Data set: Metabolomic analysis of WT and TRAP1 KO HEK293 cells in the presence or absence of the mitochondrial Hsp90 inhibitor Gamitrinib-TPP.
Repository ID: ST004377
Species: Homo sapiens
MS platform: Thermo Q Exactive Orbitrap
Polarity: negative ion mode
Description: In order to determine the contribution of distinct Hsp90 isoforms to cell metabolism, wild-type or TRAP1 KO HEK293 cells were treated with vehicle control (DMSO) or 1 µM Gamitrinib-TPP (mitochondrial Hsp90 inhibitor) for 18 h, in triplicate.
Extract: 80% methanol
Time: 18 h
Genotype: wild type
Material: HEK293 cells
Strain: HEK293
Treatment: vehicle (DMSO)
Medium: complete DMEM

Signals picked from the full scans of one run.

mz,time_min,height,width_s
82.954,10.96,6.4e4,25
142.026,10.96,4.5e4,29
152.047,10.96,3.9e4,40
319.027,10.98,2.4e5,13
210.939,10.98,1.3e5,7
305.012,10.98,1.2e5,11
191.002,10.98,8.5e4,10
192.959,10.98,7.2e4,39
133.954,10.98,7.0e4,12
246.964,10.98,5.9e4,9
184.062,10.98,5.6e4,34
248.961,10.98,4.8e4,10
134.951,10.98,4.4e4,6
152.035,10.98,3.8e4,31
304.922,10.98,3.5e4,5
189.005,11.00,2.3e5,13
837.993,11.00,4.5e4,11
835.996,11.00,4.4e4,12
165.031,11.00,3.3e4,33
720.070,11.02,3.3e5,14
576.033,11.02,2.3e5,12
778.033,11.02,1.0e5,14
116.026,11.02,8.4e4,39
780.031,11.02,7.7e4,11
136.015,11.02,4.9e4,31
127.077,11.02,4.9e4,35
172.062,11.02,4.3e4,29
736.044,11.02,3.4e4,9
221.067,11.02,2.7e4,15
540.054,11.04,4.1e5,12
231.099,11.04,1.7e5,27
348.087,11.04,1.6e5,13
171.066,11.04,1.1e5,35
263.125,11.04,8.5e4,11
231.088,11.04,5.2e4,22
325.184,11.04,4.4e4,26
178.978,11.04,4.3e4,17
171.041,11.04,3.7e4,29
139.052,11.04,3.5e4,44
265.148,11.04,3.4e4,24
103.004,11.04,3.3e4,22
140.047,11.04,3.1e4,38
395.013,11.04,2.9e4,10
208.855,11.04,2.8e4,12
318.077,11.06,1.6e5,10
180.088,11.06,1.5e5,10
170.997,11.06,1.4e5,33
208.924,11.06,1.1e5,16
432.129,11.06,7.8e4,10
219.088,11.06,6.4e4,35
615.242,11.06,6.1e4,6
124.991,11.06,5.9e4,26
297.973,11.06,5.3e4,19
210.923,11.06,5.2e4,15
170.833,11.06,4.8e4,23
210.921,11.06,4.8e4,21
161.057,11.06,4.5e4,12
220.887,11.06,4.0e4,33
170.013,11.06,3.7e4,10
76.781,11.06,3.5e4,6
137.987,11.06,3.2e4,17
365.073,11.08,3.0e5,12
208.931,11.08,1.9e5,10
425.029,11.08,8.4e4,12
481.080,11.08,5.2e4,9
370.111,11.08,4.9e4,9
143.083,11.08,3.7e4,7
339.087,11.08,3.7e4,6
73.570,11.08,3.7e4,7
482.988,11.08,3.6e4,11
248.974,11.08,3.3e4,23
423.032,11.10,1.1e5,14
367.070,11.10,1.0e5,12
208.947,11.10,7.8e4,6
480.991,11.10,4.6e4,9
121.039,11.10,4.0e4,32
136.007,11.10,3.3e4,28
381.047,11.10,2.8e4,7
150.002,11.12,8.2e4,34
154.051,11.12,4.8e4,40
155.010,11.12,3.2e4,23
174.947,11.12,2.8e4,23
225.099,11.14,2.2e5,15
321.130,11.14,1.8e5,15
279.908,11.14,4.2e4,5
148.062,11.14,3.6e4,9
74.962,11.14,3.3e4,14
150.023,11.16,5.8e4,14
140.012,11.16,5.4e4,15
328.024,11.16,5.0e4,11
154.928,11.16,4.7e4,20
119.947,11.16,3.6e4,10
277.911,11.16,3.5e4,6
154.995,11.16,3.2e4,17
141.013,11.16,3.0e4,16
284.990,11.16,2.8e4,11
232.925,11.18,3.4e5,16
287.912,11.18,1.9e5,17
364.889,11.18,1.1e5,10
285.987,11.18,1.1e5,15
303.997,11.18,8.4e4,16
289.909,11.18,8.4e4,16
219.953,11.18,6.3e4,9
195.906,11.18,4.4e4,13
212.021,11.18,3.2e4,21
119.031,11.18,2.8e4,21
272.055,11.21,4.5e5,15
116.973,11.21,3.3e5,51
194.906,11.21,2.6e5,16
243.028,11.21,2.3e5,17
235.954,11.21,2.3e5,13
268.902,11.21,9.7e4,11
366.886,11.21,5.5e4,8
233.924,11.21,5.2e4,14
270.899,11.21,4.6e4,13
313.931,11.21,3.9e4,10
275.089,11.21,3.7e4,11
310.902,11.21,3.7e4,10
221.950,11.21,3.5e4,8
294.037,11.23,1.1e5,9
192.088,11.23,9.2e4,12
355.978,11.23,7.1e4,9
296.033,11.23,3.3e4,8
231.060,11.25,3.4e5,8
186.038,11.25,2.7e5,10
279.997,11.25,6.7e4,13
182.013,11.25,6.1e4,15
686.109,11.25,4.3e4,9
336.899,11.25,3.9e4,10
212.062,11.25,3.4e4,8
131.083,11.27,2.3e5,11
159.066,11.27,2.1e5,35
173.958,11.27,1.3e5,26
410.043,11.27,1.3e5,10
146.025,11.27,1.3e5,41
210.065,11.27,1.0e5,14
388.014,11.27,5.9e4,9
116.929,11.27,5.3e4,15
268.042,11.27,4.2e4,5
181.010,11.27,4.0e4,11
284.099,11.27,3.6e4,11
138.056,11.27,3.1e4,19
183.103,11.27,3.1e4,11
227.065,11.27,3.0e4,8
254.961,11.27,2.8e4,10
146.046,11.29,4.6e5,7
664.124,11.29,3.0e5,12
386.017,11.29,1.2e5,9
249.055,11.29,1.1e5,13
187.061,11.29,1.1e5,26
223.020,11.29,9.3e4,10
269.942,11.29,6.4e4,13
309.110,11.29,5.6e4,7
473.163,11.29,5.1e4,6
202.026,11.29,4.5e4,26
233.155,11.29,4.0e4,25
291.028,11.29,3.8e4,27
312.823,11.29,2.6e4,11
200.023,11.29,2.5e4,7
346.056,11.31,2.6e5,15
135.045,11.31,1.4e5,38
377.002,11.31,1.1e5,7
95.976,11.31,1.0e5,32
241.012,11.31,1.0e5,18
657.131,11.31,8.2e4,8
410.062,11.31,7.3e4,7
330.054,11.31,7.1e4,10
395.013,11.31,6.3e4,6
364.036,11.31,6.0e4,10
215.056,11.31,4.0e4,19
84.009,11.31,3.5e4,24
679.114,11.31,3.2e4,5
158.989,11.31,3.1e4,16
426.036,11.31,3.0e4,5
99.028,11.31,3.0e4,13
236.992,11.31,2.9e4,18
78.959,11.33,9.7e4,6
299.038,11.33,8.1e4,19
350.041,11.33,7.6e4,7
176.039,11.33,4.5e4,8
305.064,11.33,3.5e4,27
300.039,11.33,3.2e4,11
142.996,11.33,3.2e4,18
221.067,11.33,3.1e4,13
134.025,11.33,3.0e4,19
635.148,11.35,2.6e5,15
511.125,11.35,2.4e5,17
283.264,11.35,2.0e5,304
299.025,11.35,1.9e5,13
338.066,11.35,1.5e5,24
182.989,11.35,1.5e5,419
143.046,11.35,1.2e5,39
287.101,11.35,9.6e4,12
403.060,11.35,7.4e4,14
298.028,11.35,5.9e4,11
840.208,11.35,5.5e4,9
130.059,11.35,4.6e4,45
547.101,11.35,4.4e4,7
113.061,11.35,4.2e4,34
311.100,11.35,3.8e4,7
156.042,11.35,3.4e4,20
128.072,11.35,3.0e4,14
331.073,11.35,3.0e4,12
76.521,11.37,2.8e5,6
255.233,11.37,2.4e5,408
157.026,11.37,8.6e4,25
178.973,11.37,5.5e4,15
302.045,11.37,5.5e4,13
299.074,11.37,5.4e4,12
321.087,11.39,4.4e5,15
154.028,11.39,2.7e5,5
156.001,11.39,2.7e5,487
171.020,11.39,1.0e5,41
320.056,11.39,9.7e4,14
341.109,11.39,8.6e4,18
82.041,11.39,6.7e4,41
144.111,11.39,6.4e4,37
343.995,11.39,6.1e4,48
354.053,11.39,5.9e4,9
114.936,11.39,4.9e4,12
177.034,11.39,4.6e4,6
149.061,11.39,3.7e4,14
205.072,11.41,3.5e5,27
344.033,11.41,1.2e5,17
694.200,11.41,1.0e5,9
608.215,11.41,8.7e4,8
855.292,11.41,7.0e4,8
143.021,11.41,6.8e4,12
142.026,11.41,4.8e4,31
166.015,11.41,4.6e4,38
337.083,11.41,4.5e4,11
163.040,11.41,4.5e4,34
819.225,11.41,3.9e4,12
796.241,11.43,3.8e5,13
324.084,11.43,2.2e5,14
672.215,11.43,1.6e5,8
329.062,11.43,1.5e5,19
123.020,11.43,1.2e5,136
401.130,11.43,1.2e5,19
155.071,11.43,1.1e5,487
401.101,11.43,7.4e4,8
254.078,11.43,6.5e4,14
169.040,11.43,5.8e4,14
142.015,11.43,5.0e4,42
179.035,11.43,4.7e4,53
160.007,11.43,4.5e4,13
123.902,11.43,4.4e4,9
425.146,11.45,4.6e5,12
74.025,11.45,2.5e5,13
512.127,11.45,6.7e4,12
203.023,11.45,6.1e4,19
141.056,11.45,5.5e4,44
244.059,11.45,4.9e4,7
78.959,11.47,2.8e5,9
122.985,11.47,1.8e5,16
309.084,11.47,1.4e5,15
979.318,11.47,1.2e5,11
818.223,11.47,1.2e5,15
106.041,11.47,6.6e4,29
91.030,11.47,6.2e4,35
337.094,11.47,5.7e4,13
280.036,11.47,5.2e4,8
221.036,11.47,4.0e4,8
306.043,11.49,7.6e4,13
507.149,11.49,5.5e4,12
334.126,11.49,5.3e4,8
71.014,11.49,4.6e4,33
124.052,11.49,4.5e4,12
229.060,11.49,4.4e4,9
151.026,11.49,4.4e4,7
120.032,11.49,4.1e4,9
351.094,11.51,1.3e5,14
225.065,11.51,1.0e5,14
307.061,11.51,9.9e4,16
305.940,11.51,9.6e4,11
136.040,11.51,6.6e4,16
534.160,11.51,5.1e4,8
307.034,11.51,4.0e4,8
243.098,11.53,1.9e5,15
101.061,11.53,1.3e5,409
243.077,11.53,9.8e4,13
128.018,11.53,7.9e4,76
680.168,11.53,5.0e4,9
90.010,11.53,2.8e4,16
658.183,11.55,1.1e5,12
819.275,11.55,9.5e4,8
841.260,11.55,7.1e4,8
695.253,11.55,5.8e4,6
385.975,11.55,5.1e4,13
593.147,11.57,2.0e5,12
475.112,11.57,2.0e5,13
122.025,11.57,1.4e5,21
131.071,11.57,8.8e4,452
146.083,11.57,7.7e4,9
128.072,11.57,6.1e4,5
244.014,11.57,6.0e4,11
190.015,11.57,5.4e4,6
140.994,11.57,4.5e4,12
131.986,11.57,4.5e4,5
383.131,11.57,2.7e4,15
122.033,11.57,2.6e4,7
134.047,11.59,2.7e5,486
659.237,11.59,1.7e5,14
129.092,11.59,9.7e4,7
146.019,11.59,7.4e4,11
842.314,11.59,2.8e4,14
146.055,11.61,4.3e5,15
476.165,11.61,2.7e5,13
128.040,11.61,1.2e5,12
193.035,11.61,1.1e5,13
167.108,11.61,8.8e4,257
138.031,11.61,6.8e4,15
284.268,11.61,5.6e4,21
469.126,11.63,3.2e5,13
228.037,11.63,7.8e4,9
441.099,11.63,6.6e4,8
301.080,11.63,2.9e4,15
116.973,11.64,4.4e5,5
135.030,11.64,3.7e5,8
131.046,11.64,3.3e5,6
307.115,11.64,3.2e5,6
431.091,11.64,3.1e5,5
133.014,11.64,2.7e5,6
244.023,11.64,2.0e5,14
88.988,11.64,1.9e5,5
127.051,11.64,1.9e5,9
114.056,11.64,1.8e5,211
187.061,11.64,1.4e5,12
218.941,11.64,1.3e5,8
189.077,11.64,1.2e5,11
164.072,11.64,1.2e5,22
280.104,11.64,1.2e5,7
203.056,11.64,1.1e5,7
488.162,11.64,1.1e5,12
252.001,11.64,1.1e5,11
154.087,11.64,8.5e4,113
187.098,11.64,7.9e4,4
176.039,11.64,6.5e4,13
202.072,11.64,3.8e4,28
280.036,11.64,3.4e4,11
103.004,11.64,3.0e4,20
357.134,11.64,2.6e4,14
681.222,11.66,1.1e5,13
129.033,11.66,8.3e4,5
364.037,11.66,6.7e4,11
477.168,11.66,6.6e4,9
100.040,11.66,6.4e4,51
499.150,11.66,5.8e4,13
356.104,11.66,3.4e4,27
455.096,11.68,2.4e5,11
638.166,11.68,1.1e5,7
184.002,11.68,5.8e4,7
850.265,11.68,3.2e4,12
331.055,11.70,2.9e5,12
141.031,11.70,2.1e5,520
141.092,11.70,8.0e4,91
245.971,11.70,6.7e4,15
113.061,11.70,5.3e4,18
115.004,11.72,3.0e5,5
498.148,11.72,2.7e5,14
146.025,11.72,2.2e5,44
667.188,11.72,1.1e5,12
484.116,11.72,8.2e4,7
162.020,11.72,7.1e4,368
151.040,11.72,6.7e4,20
141.056,11.72,6.2e4,27
250.020,11.72,5.9e4,12
477.077,11.72,5.7e4,8
216.013,11.72,5.3e4,27
139.052,11.72,5.2e4,37
128.933,11.72,4.5e4,32
139.999,11.72,4.4e4,28
133.052,11.72,4.2e4,20
124.040,11.74,2.0e5,118
245.078,11.74,1.4e5,13
397.988,11.74,1.0e5,8
272.054,11.74,9.5e4,12
359.045,11.74,9.2e4,11
353.037,11.74,8.4e4,11
520.129,11.74,7.9e4,11
416.141,11.74,5.1e4,7
169.026,11.74,4.2e4,12
506.097,11.74,4.0e4,10
323.062,11.74,3.9e4,9
203.067,11.74,3.7e4,10
74.025,11.76,2.3e5,122
229.083,11.76,1.4e5,16
146.066,11.76,1.1e5,8
497.093,11.76,8.3e4,19
128.030,11.76,6.9e4,21
363.098,11.76,6.5e4,5
302.055,11.76,3.5e4,7
140.994,11.76,3.0e4,7
220.028,11.78,1.8e5,15
294.083,11.78,1.0e5,7
317.039,11.78,6.0e4,8
279.083,11.78,5.2e4,11
368.063,11.78,4.8e4,25
321.011,11.78,4.5e4,10
322.008,11.78,3.9e4,10
